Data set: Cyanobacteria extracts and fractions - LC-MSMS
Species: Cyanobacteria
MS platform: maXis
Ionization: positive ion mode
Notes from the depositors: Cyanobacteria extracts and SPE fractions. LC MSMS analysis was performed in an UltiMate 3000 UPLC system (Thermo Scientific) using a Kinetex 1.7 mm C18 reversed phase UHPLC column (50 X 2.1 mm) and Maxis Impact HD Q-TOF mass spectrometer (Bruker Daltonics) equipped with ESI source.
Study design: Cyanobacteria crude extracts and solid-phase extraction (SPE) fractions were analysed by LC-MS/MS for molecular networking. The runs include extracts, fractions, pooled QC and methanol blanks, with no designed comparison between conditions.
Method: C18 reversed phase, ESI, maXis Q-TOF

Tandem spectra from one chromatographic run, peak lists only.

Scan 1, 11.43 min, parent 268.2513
114.0996[26]  148.0626[15]  184.1862[28]  186.2012[100]  202.0241[13]  226.2350[59]  227.2409[14]  268.2512[34]

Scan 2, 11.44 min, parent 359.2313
64.9464[5]  78.9458[4]  90.9478[68]  101.0532[5]  156.9646[6]  158.9424[28]  222.9623[6]  224.0134[5]  226.9345[15]  301.2009[6]  313.1908[5]  357.1618[7]  357.1957[11]  359.2317[100]

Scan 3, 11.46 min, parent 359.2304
90.9475[40]  156.9666[8]  158.9433[40]  226.9342[8]  357.1978[7]  359.2324[100]

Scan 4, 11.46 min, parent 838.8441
90.9456[3]  158.9425[12]  226.9353[100]  227.9416[3]  294.9294[17]  362.9177[38]  363.9259[6]  366.9446[4]  369.0029[3]  430.9062[27]  495.1018[3]  498.8965[8]  499.8954[3]  566.8982[3]  568.9668[3]

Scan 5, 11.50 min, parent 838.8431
90.9472[9]  158.9425[19]  226.9352[100]  227.9392[4]  228.9383[4]  294.9257[24]  295.9247[3]  362.9159[38]  363.9211[7]  364.9752[3]  367.0964[3]  404.9052[3]  430.9106[32]  431.9145[5]  498.8939[7]  499.2497[3]

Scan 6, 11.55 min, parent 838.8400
90.9459[5]  156.9706[3]  158.9415[12]  226.9354[100]  227.9402[7]  294.9279[17]  362.9178[31]  430.9070[19]  432.9078[3]  497.0130[3]  498.9008[10]

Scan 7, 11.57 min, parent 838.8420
90.9479[5]  158.9414[11]  193.9712[3]  200.9341[4]  226.9351[100]  227.9381[3]  252.8618[3]  294.9273[13]  362.9166[36]  363.9208[3]  430.9065[24]  431.9048[3]  497.0005[3]  498.8961[5]

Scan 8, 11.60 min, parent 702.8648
90.9462[7]  158.9425[23]  225.0243[2]  226.9357[100]  227.9376[4]  294.9276[11]  362.9161[12]  430.9155[4]

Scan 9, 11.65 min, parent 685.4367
158.9411[18]  175.0136[5]  226.9364[16]  343.0135[7]  343.2119[5]  683.6261[5]  685.4384[100]

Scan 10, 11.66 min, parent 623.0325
158.9432[8]  204.0453[6]  226.9371[12]  247.9231[6]  291.9236[6]  331.9454[11]  352.0750[7]  393.9640[12]  413.9665[9]  415.9650[13]  455.9866[16]  457.9767[6]  475.9902[10]  477.9812[36]  540.0041[77]  541.0062[17]  558.0129[24]  623.0306[100]

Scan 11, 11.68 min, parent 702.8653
90.9471[7]  158.9431[26]  226.9347[100]  227.9357[4]  292.9488[2]  294.9265[10]  362.9194[13]  430.9074[5]  500.9843[2]  567.2012[2]

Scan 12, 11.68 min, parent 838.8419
90.9473[12]  158.9417[10]  226.9348[100]  227.9397[4]  230.9671[3]  294.9260[13]  362.9190[34]  430.9055[27]  430.9810[3]  431.9129[4]  498.9037[4]  498.9622[3]  500.9830[4]

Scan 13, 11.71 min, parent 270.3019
85.0705[6]  102.1001[8]  132.9626[6]  134.9795[4]  158.1700[5]  186.2019[39]  187.2028[13]  204.0464[8]  226.2368[41]  227.2404[5]  270.3016[100]

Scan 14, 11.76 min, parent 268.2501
83.0556[17]  132.9610[20]  156.1521[11]  186.2029[56]  198.9753[16]  208.1892[13]  226.2368[100]

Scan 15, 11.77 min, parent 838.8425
158.9421[19]  226.9349[100]  294.9247[17]  296.9803[3]  362.8698[4]  362.9182[26]  363.9207[5]  430.9100[17]  498.8964[13]  567.0148[4]  633.1480[5]  633.4148[3]

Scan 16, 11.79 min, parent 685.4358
90.9445[7]  158.9456[11]  226.9371[8]  243.9282[5]  343.1042[4]  343.2074[5]  348.9746[4]  383.1077[4]  410.9853[5]  547.0147[5]  619.5238[11]  620.5322[4]  682.2975[4]  682.3596[4]  685.4367[100]

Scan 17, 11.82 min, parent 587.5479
158.9392[5]  170.0097[2]  176.9897[2]  183.9444[1]  226.9339[2]  519.2628[2]  520.2601[2]  587.5465[100]

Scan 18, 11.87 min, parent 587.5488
90.9470[2]  148.9955[2]  158.9419[4]  226.9371[2]  245.0605[3]  251.9669[2]  252.9503[2]  315.1794[2]  519.2543[2]  587.5486[100]

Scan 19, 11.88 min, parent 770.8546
90.9465[9]  132.9613[3]  158.9429[21]  203.0444[3]  226.9356[100]  227.9422[12]  292.9523[3]  294.9279[12]  296.9787[5]  362.9182[17]  364.9214[3]  430.9037[17]  432.9633[3]  498.8888[4]  593.9233[3]  633.1630[4]

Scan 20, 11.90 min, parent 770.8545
90.9459[7]  130.9879[3]  156.9683[3]  158.9414[14]  174.9345[4]  226.9350[100]  227.9410[11]  276.9444[4]  294.9235[6]  295.9279[6]  296.9877[3]  314.0533[3]  362.9163[22]  363.9214[3]  364.9347[3]  430.9085[14]  498.9041[4]  767.3925[4]

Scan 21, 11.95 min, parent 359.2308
90.9482[44]  156.9657[9]  158.9419[49]  226.9360[8]  357.1938[7]  359.2307[100]

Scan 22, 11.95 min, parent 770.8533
90.9476[6]  158.9427[25]  226.9355[100]  227.9401[4]  252.8645[2]  292.9497[3]  294.9228[11]  318.9826[3]  360.9827[3]  362.9155[16]  364.9238[3]  430.9056[7]  437.1709[2]  496.9807[3]  498.9087[4]  505.0523[3]

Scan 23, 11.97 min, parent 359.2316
90.9481[58]  156.9638[4]  158.9420[33]  184.9600[6]  222.9619[6]  226.9357[15]  268.2881[5]  357.1951[11]  359.2301[100]

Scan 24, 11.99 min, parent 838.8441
90.9472[11]  102.9864[2]  106.9390[4]  158.9427[20]  160.9978[3]  226.9362[100]  227.9405[3]  228.9473[3]  243.9269[2]  268.9481[3]  276.9370[3]  294.9287[14]  362.9187[32]  430.9073[19]  498.8945[5]  565.0135[3]

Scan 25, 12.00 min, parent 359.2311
90.9470[35]  156.9625[4]  158.9434[38]  222.9552[4]  226.9353[9]  357.1978[6]  359.2319[100]

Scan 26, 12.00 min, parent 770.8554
158.9419[20]  172.9600[2]  226.9354[100]  227.9369[4]  292.9580[3]  294.9248[5]  299.1078[2]  352.1753[2]  362.9181[16]  379.1706[2]  430.9049[8]  769.3441[2]

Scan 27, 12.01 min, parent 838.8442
90.9473[7]  158.9435[13]  175.0141[3]  214.0022[3]  216.9011[3]  226.9357[100]  227.9383[7]  240.9882[2]  294.9260[11]  305.9982[2]  362.9174[36]  363.9231[7]  430.9078[25]  498.8976[8]

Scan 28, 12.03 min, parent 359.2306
90.9476[47]  119.0626[4]  158.9431[28]  179.9565[5]  226.9354[9]  357.1960[8]  359.2301[100]

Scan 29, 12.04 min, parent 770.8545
90.9468[4]  158.9422[20]  170.0108[4]  200.9340[3]  226.9354[100]  292.9459[4]  294.9264[10]  362.9158[27]  382.9478[2]  430.9061[9]  457.0476[2]  587.0229[3]  635.1507[3]

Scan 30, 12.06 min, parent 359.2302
90.9473[48]  154.9641[5]  156.9655[4]  158.9420[15]  226.9347[18]  357.1978[8]  359.2314[100]
